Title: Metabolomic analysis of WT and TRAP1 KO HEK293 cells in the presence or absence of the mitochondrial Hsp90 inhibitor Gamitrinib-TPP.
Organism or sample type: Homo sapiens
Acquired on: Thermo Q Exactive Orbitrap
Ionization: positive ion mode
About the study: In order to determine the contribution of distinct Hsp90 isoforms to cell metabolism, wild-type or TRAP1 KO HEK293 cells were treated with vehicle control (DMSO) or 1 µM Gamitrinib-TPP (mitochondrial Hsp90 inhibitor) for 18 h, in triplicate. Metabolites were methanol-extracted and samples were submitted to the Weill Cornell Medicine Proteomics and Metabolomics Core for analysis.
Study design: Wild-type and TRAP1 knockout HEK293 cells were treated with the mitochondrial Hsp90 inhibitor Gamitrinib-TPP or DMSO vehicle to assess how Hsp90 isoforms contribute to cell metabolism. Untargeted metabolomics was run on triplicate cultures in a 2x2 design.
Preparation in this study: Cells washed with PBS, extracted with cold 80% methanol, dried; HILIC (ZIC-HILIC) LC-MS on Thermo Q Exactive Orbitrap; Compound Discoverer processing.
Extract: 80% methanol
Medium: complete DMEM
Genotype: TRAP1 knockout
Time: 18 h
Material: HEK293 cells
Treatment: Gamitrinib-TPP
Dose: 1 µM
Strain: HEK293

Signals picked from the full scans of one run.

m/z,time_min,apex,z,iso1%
120.060,10.21,1.1e5,-,-
286.125,10.21,5.8e4,-,-
338.075,10.21,3.1e4,-,-
343.164,10.23,2.0e5,-,-
334.121,10.23,1.8e5,-,-
79.029,10.23,1.6e5,-,-
421.132,10.23,4.0e4,-,-
448.149,10.23,3.3e4,-,-
94.065,10.25,6.9e4,-,-
126.091,10.25,6.7e4,-,-
168.077,10.27,1.1e5,-,-
241.227,10.27,6.9e4,-,-
171.029,10.27,3.2e4,-,-
298.095,10.27,3.1e4,-,-
87.079,10.29,1.9e5,-,-
309.128,10.29,7.6e4,-,-
593.146,10.29,6.9e4,-,-
198.097,10.29,6.8e4,-,-
213.142,10.29,5.7e4,-,-
107.967,10.29,2.9e4,-,-
132.035,10.31,1.7e5,-,-
380.151,10.31,1.1e5,-,-
396.129,10.31,1.1e5,-,-
173.030,10.31,1.0e5,-,-
413.083,10.31,8.4e4,-,-
436.139,10.31,8.4e4,-,-
299.052,10.31,7.9e4,-,-
221.988,10.31,7.8e4,-,-
318.097,10.31,7.5e4,-,-
96.055,10.31,2.8e4,-,-
87.055,10.31,2.7e4,-,-
441.156,10.31,2.6e4,-,-
98.071,10.31,1.8e4,-,-
330.096,10.33,2.2e5,-,-
383.115,10.33,1.8e5,-,-
250.051,10.33,1.4e5,-,-
488.178,10.33,1.3e5,-,-
407.075,10.33,1.2e5,-,-
352.078,10.33,9.0e4,-,-
235.080,10.33,8.1e4,-,-
230.045,10.33,8.1e4,-,-
198.209,10.33,8.0e4,-,-
214.067,10.33,7.6e4,-,-
155.118,10.33,5.9e4,-,-
331.110,10.33,5.5e4,-,-
161.092,10.35,1.7e5,-,-
219.026,10.35,1.5e5,-,-
287.146,10.35,1.5e5,-,-
132.116,10.35,1.4e5,-,-
180.003,10.35,1.3e5,-,-
121.062,10.35,1.2e5,-,-
262.128,10.35,1.1e5,-,-
308.114,10.35,9.2e4,-,-
179.056,10.35,8.4e4,-,-
446.109,10.35,8.2e4,-,-
217.129,10.35,7.8e4,-,-
175.119,10.35,7.6e4,-,-
341.080,10.35,7.6e4,-,-
226.080,10.35,6.8e4,-,-
137.071,10.35,6.4e4,-,-
424.115,10.35,6.2e4,-,-
457.133,10.35,6.0e4,-,-
79.990,10.35,4.9e4,-,-
115.087,10.35,4.8e4,-,-
283.074,10.35,2.9e4,-,-
291.021,10.37,2.3e5,-,-
335.094,10.37,2.2e5,-,-
385.003,10.37,1.8e5,-,-
130.063,10.37,1.0e5,-,-
128.107,10.37,9.4e4,-,-
350.088,10.37,9.2e4,-,-
193.095,10.37,9.0e4,-,-
103.058,10.37,7.7e4,-,-
284.135,10.37,6.9e4,-,-
406.985,10.37,6.0e4,-,-
142.048,10.37,6.0e4,-,-
532.142,10.37,5.6e4,-,-
261.121,10.37,5.3e4,-,-
126.127,10.37,5.3e4,-,-
494.078,10.37,5.2e4,-,-
448.065,10.37,4.9e4,-,-
329.100,10.37,4.7e4,-,-
261.093,10.37,4.6e4,-,-
384.007,10.37,4.4e4,-,-
272.017,10.37,4.3e4,-,-
196.030,10.37,2.6e4,-,-
131.082,10.39,2.2e5,-,-
111.055,10.39,1.4e5,-,-
142.123,10.39,7.5e4,-,-
93.045,10.39,6.7e4,-,-
145.097,10.39,6.2e4,-,-
163.042,10.39,4.4e4,-,-
251.054,10.39,4.1e4,-,-
172.169,10.39,3.8e4,-,-
204.098,10.39,3.8e4,-,-
483.079,10.39,2.2e4,-,-
82.052,10.41,1.3e5,-,-
139.050,10.41,8.1e4,-,-
495.075,10.41,6.9e4,-,-
97.076,10.41,5.9e4,-,-
393.297,10.41,5.5e4,-,-
166.052,10.41,5.3e4,-,-
150.091,10.41,4.7e4,-,-
159.113,10.41,4.3e4,-,-
351.068,10.41,4.2e4,-,-
326.082,10.41,3.9e4,-,-
146.980,10.41,3.9e4,-,-
573.052,10.41,3.8e4,-,-
267.032,10.41,3.8e4,-,-
129.138,10.41,3.7e4,-,-
134.071,10.41,3.5e4,-,-
128.953,10.41,3.3e4,-,-
274.274,10.41,3.3e4,-,-
225.135,10.41,3.1e4,-,-
259.060,10.41,3.0e4,-,-
91.052,10.41,2.9e4,-,-
153.991,10.43,2.0e5,-,-
307.026,10.43,1.4e5,-,-
295.030,10.43,1.0e5,-,-
311.026,10.43,8.1e4,-,-
140.002,10.43,6.6e4,-,-
152.071,10.43,5.4e4,-,-
90.052,10.43,4.8e4,-,-
129.102,10.43,4.1e4,-,-
198.043,10.43,3.8e4,-,-
329.006,10.43,3.5e4,-,-
169.079,10.43,3.5e4,-,-
111.092,10.43,3.1e4,-,-
202.068,10.43,3.0e4,-,-
151.087,10.43,2.6e4,-,-
333.127,10.43,1.7e4,-,-
306.029,10.45,4.3e4,-,-
112.087,10.45,4.1e4,-,-
108.056,10.45,4.0e4,-,-
284.992,10.45,4.0e4,-,-
113.071,10.45,3.5e4,-,-
216.014,10.45,2.9e4,-,-
146.019,10.45,2.6e4,-,-
267.049,10.45,2.5e4,-,-
124.059,10.45,2.4e4,-,-
245.080,10.47,2.0e5,-,-
300.987,10.47,1.5e5,-,-
344.089,10.47,1.3e5,-,-
156.066,10.47,9.7e4,-,-
325.055,10.47,6.5e4,-,-
447.983,10.47,5.1e4,-,-
454.023,10.47,4.7e4,-,-
279.005,10.47,4.0e4,-,-
178.123,10.47,4.0e4,-,-
199.039,10.47,3.8e4,-,-
162.112,10.47,3.2e4,-,-
164.107,10.47,2.9e4,-,-
158.117,10.47,2.8e4,-,-
166.107,10.47,2.7e4,-,-
139.086,10.47,2.6e4,-,-
242.284,10.47,2.4e4,-,-
327.008,10.47,2.3e4,-,-
139.018,10.47,2.1e4,-,-
112.050,10.47,2.1e4,-,-
138.066,10.49,1.3e5,-,-
316.961,10.49,4.4e4,-,-
182.032,10.49,4.0e4,-,-
266.109,10.49,3.8e4,-,-
365.203,10.49,3.4e4,-,-
123.091,10.49,3.2e4,-,-
110.060,10.49,2.9e4,-,-
237.196,10.49,2.8e4,-,-
168.123,10.49,2.7e4,-,-
142.086,10.49,2.5e4,-,-
100.050,10.49,2.3e4,-,-
96.044,10.51,6.7e4,-,-
180.159,10.51,5.6e4,-,-
189.123,10.51,5.2e4,-,-
610.975,10.51,4.7e4,-,-
188.176,10.51,3.5e4,-,-
318.978,10.51,2.7e4,-,-
155.081,10.51,2.3e4,-,-
152.082,10.51,2.2e4,-,-
382.038,10.53,2.0e5,-,-
404.020,10.53,1.8e5,-,-
188.004,10.53,1.6e5,-,-
463.979,10.53,1.3e5,-,-
757.081,10.53,1.2e5,-,-
215.069,10.53,1.1e5,-,-
507.053,10.53,1.0e5,-,-
588.993,10.53,6.7e4,-,-
310.974,10.53,6.5e4,-,-
328.105,10.53,6.3e4,-,-
839.023,10.53,6.2e4,-,-
422.010,10.53,6.0e4,-,-
126.074,10.53,5.8e4,-,-
304.161,10.53,5.7e4,-,-
151.096,10.53,5.6e4,-,-
479.952,10.53,5.2e4,-,-
360.056,10.53,5.0e4,-,-
228.196,10.53,4.9e4,-,-
174.087,10.53,4.5e4,-,-
103.050,10.53,4.3e4,-,-
114.055,10.53,3.8e4,-,-
105.074,10.53,3.8e4,-,-
246.022,10.53,3.3e4,-,-
267.118,10.53,3.2e4,-,-
443.992,10.53,3.1e4,-,-
308.091,10.55,1.8e5,-,-
196.073,10.55,1.6e5,-,-
196.064,10.55,1.6e5,-,-
817.040,10.55,1.6e5,-,-
567.011,10.55,1.3e5,-,-
198.097,10.55,1.2e5,-,-
534.038,10.55,1.2e5,-,-
485.070,10.55,1.2e5,-,-
218.102,10.55,1.1e5,-,-
137.046,10.55,1.1e5,-,-
190.107,10.55,1.0e5,-,-
381.079,10.55,9.4e4,-,-
524.048,10.55,8.7e4,-,-
108.011,10.55,8.6e4,-,-
151.053,10.55,8.3e4,-,-
400.028,10.55,8.1e4,-,-
227.944,10.55,8.0e4,-,-
482.522,10.55,7.6e4,-,-
366.108,10.55,6.0e4,-,-
539.021,10.55,5.6e4,-,-
145.044,10.55,4.6e4,-,-
218.113,10.55,4.1e4,-,-
374.940,10.55,4.0e4,-,-
259.190,10.55,4.0e4,-,-
188.128,10.55,3.3e4,-,-
127.028,10.55,3.3e4,-,-
168.065,10.55,2.3e4,-,-
246.097,10.57,1.7e5,-,-
254.069,10.57,8.5e4,-,-
111.026,10.57,8.2e4,-,-
194.009,10.57,6.3e4,-,-
170.117,10.57,4.9e4,-,-
373.322,10.57,4.7e4,-,-
140.082,10.57,4.5e4,-,-
126.018,10.59,2.1e5,-,-
198.010,10.59,2.0e5,-,-
127.019,10.59,9.5e4,-,-
209.987,10.59,6.5e4,-,-
149.077,10.61,1.3e5,-,-
718.058,10.61,1.2e5,-,-
169.044,10.61,1.1e5,-,-
789.072,10.61,1.0e5,-,-
607.058,10.61,9.6e4,-,-
626.080,10.61,8.8e4,-,-
723.051,10.61,8.6e4,-,-
344.041,10.61,8.5e4,-,-
503.050,10.61,7.5e4,-,-
75.031,10.61,6.9e4,-,-
783.080,10.63,2.1e5,-,-
287.043,10.63,2.1e5,-,-
501.052,10.63,1.8e5,-,-
550.062,10.63,1.6e5,-,-
253.032,10.63,1.4e5,-,-
660.062,10.63,1.3e5,-,-
79.228,10.63,1.3e5,-,-
605.061,10.63,1.2e5,-,-
79.006,10.63,1.2e5,-,-
648.062,10.63,1.2e5,-,-
872.076,10.63,1.1e5,-,-
501.067,10.63,1.1e5,-,-
79.450,10.63,1.1e5,-,-
395.047,10.63,1.1e5,-,-
775.073,10.63,9.9e4,-,-
389.056,10.63,9.7e4,-,-
79.005,10.63,4.8e4,-,-
795.058,10.65,2.1e5,1,21
555.056,10.65,1.8e5,-,-
283.050,10.65,1.7e5,-,-
873.073,10.65,1.6e5,-,-
781.083,10.65,1.6e5,-,-
525.043,10.65,1.4e5,-,-
332.956,10.65,1.2e5,-,-
609.053,10.65,1.2e5,-,-
79.227,10.65,6.1e4,-,-
79.672,10.65,4.0e4,-,-
551.061,10.67,2.2e5,-,-
376.051,10.67,1.4e5,-,-
178.071,10.67,1.4e5,-,-
108.011,10.67,5.3e4,-,-
79.449,10.67,4.2e4,-,-
402.093,10.69,2.2e5,-,-
787.074,10.69,1.8e5,-,-
274.090,10.69,1.7e5,-,-
720.019,10.69,1.5e5,-,-
450.047,10.71,1.9e5,-,-
85.028,10.71,7.5e4,-,-
194.117,10.73,2.1e5,-,-
442.059,10.73,1.9e5,-,-
718.022,10.73,1.8e5,-,-
112.039,10.73,1.1e5,-,-
102.078,10.73,8.5e4,-,-
397.106,10.73,5.9e4,-,-
457.970,10.73,5.3e4,-,-
272.091,10.75,1.9e5,-,-
320.074,10.75,1.9e5,-,-
305.104,10.75,1.4e5,-,-
603.062,10.75,6.8e4,-,-
543.174,10.77,1.8e5,-,-
172.074,10.77,1.7e5,-,-
556.052,10.77,8.4e4,-,-
440.142,10.79,1.5e5,-,-
84.041,10.79,1.4e5,-,-
331.101,10.80,1.8e5,-,-
716.025,10.80,8.4e4,-,-
112.076,10.80,5.3e4,-,-
147.107,10.82,2.1e5,-,-
147.103,10.82,2.1e5,-,-
130.088,10.82,1.9e5,-,-
462.124,10.82,1.8e5,-,-
477.161,10.82,7.4e4,-,-
484.106,10.84,2.1e5,-,-
505.160,10.84,2.1e5,-,-
354.011,10.84,1.5e5,-,-
87.100,10.84,1.3e5,-,-
137.046,10.84,1.1e5,-,-
94.065,10.84,5.7e4,-,-
98.919,10.86,3.6e4,-,-
86.060,10.88,2.2e5,-,-
214.091,10.88,2.1e5,-,-
375.065,10.88,1.6e5,-,-
247.035,10.88,5.5e4,-,-
194.085,10.90,1.4e5,-,-
128.107,10.90,1.1e5,-,-
130.089,10.90,8.1e4,-,-
79.990,10.90,3.1e4,-,-
87.044,10.92,1.7e5,-,-
417.049,10.92,1.1e5,-,-
338.109,10.92,1.1e5,-,-
225.087,10.92,9.8e4,-,-
264.973,10.92,9.7e4,-,-
227.944,10.92,8.7e4,-,-
157.061,10.92,8.2e4,-,-
232.067,10.92,8.2e4,-,-
170.092,10.92,8.0e4,-,-
100.076,10.94,2.2e5,-,-
87.055,10.94,1.9e5,-,-
192.998,10.94,1.9e5,-,-
101.060,10.94,1.8e5,-,-
323.093,10.94,1.7e5,-,-
128.071,10.94,1.5e5,-,-
214.021,10.94,1.4e5,-,-
289.049,10.94,1.2e5,-,-
322.106,10.94,1.1e5,-,-
239.139,10.94,9.4e4,-,-
316.100,10.94,8.8e4,-,-
85.052,10.94,8.4e4,-,-
142.948,10.94,8.3e4,-,-
513.126,10.94,8.2e4,-,-
250.996,10.94,8.1e4,-,-
208.013,10.94,8.0e4,-,-
121.974,10.94,7.7e4,-,-
340.111,10.94,7.5e4,-,-
171.017,10.96,2.1e5,-,-
158.165,10.96,2.1e5,-,-
100.112,10.96,2.0e5,-,-
250.051,10.96,1.8e5,-,-
157.074,10.96,1.7e5,-,-
234.983,10.96,1.3e5,-,-
96.922,10.96,1.2e5,-,-
116.034,10.96,1.1e5,-,-
154.016,10.96,1.0e5,-,-
72.081,10.96,9.8e4,-,-
120.003,10.96,8.7e4,-,-
499.162,10.96,8.4e4,-,-
138.066,10.96,7.7e4,-,-
233.066,10.96,7.3e4,-,-
301.112,10.96,7.3e4,-,-
106.086,10.96,7.0e4,-,-
331.060,10.96,6.9e4,-,-
89.071,10.96,6.8e4,-,-
138.906,10.96,6.8e4,-,-
207.088,10.96,6.8e4,-,-
264.090,10.96,6.4e4,-,-
854.147,10.96,6.3e4,-,-
329.005,10.96,5.5e4,-,-
203.114,10.96,4.7e4,-,-
164.930,10.96,4.4e4,-,-
225.134,10.96,2.5e4,-,-
103.087,10.98,1.9e5,-,-
413.102,10.98,1.5e5,-,-
118.061,10.98,1.4e5,-,-
708.080,10.98,1.3e5,-,-
172.133,10.98,8.1e4,-,-
328.043,10.98,7.4e4,-,-
158.096,10.98,5.9e4,-,-
146.092,10.98,5.8e4,-,-
140.107,10.98,5.8e4,-,-
327.008,10.98,5.2e4,-,-
228.196,10.98,5.1e4,-,-
309.144,10.98,4.9e4,-,-
97.076,10.98,4.9e4,-,-
124.059,10.98,4.8e4,-,-
329.041,10.98,4.8e4,-,-
182.032,10.98,4.4e4,-,-
412.106,10.98,4.3e4,-,-
226.180,10.98,3.6e4,-,-
121.069,10.98,2.7e4,-,-
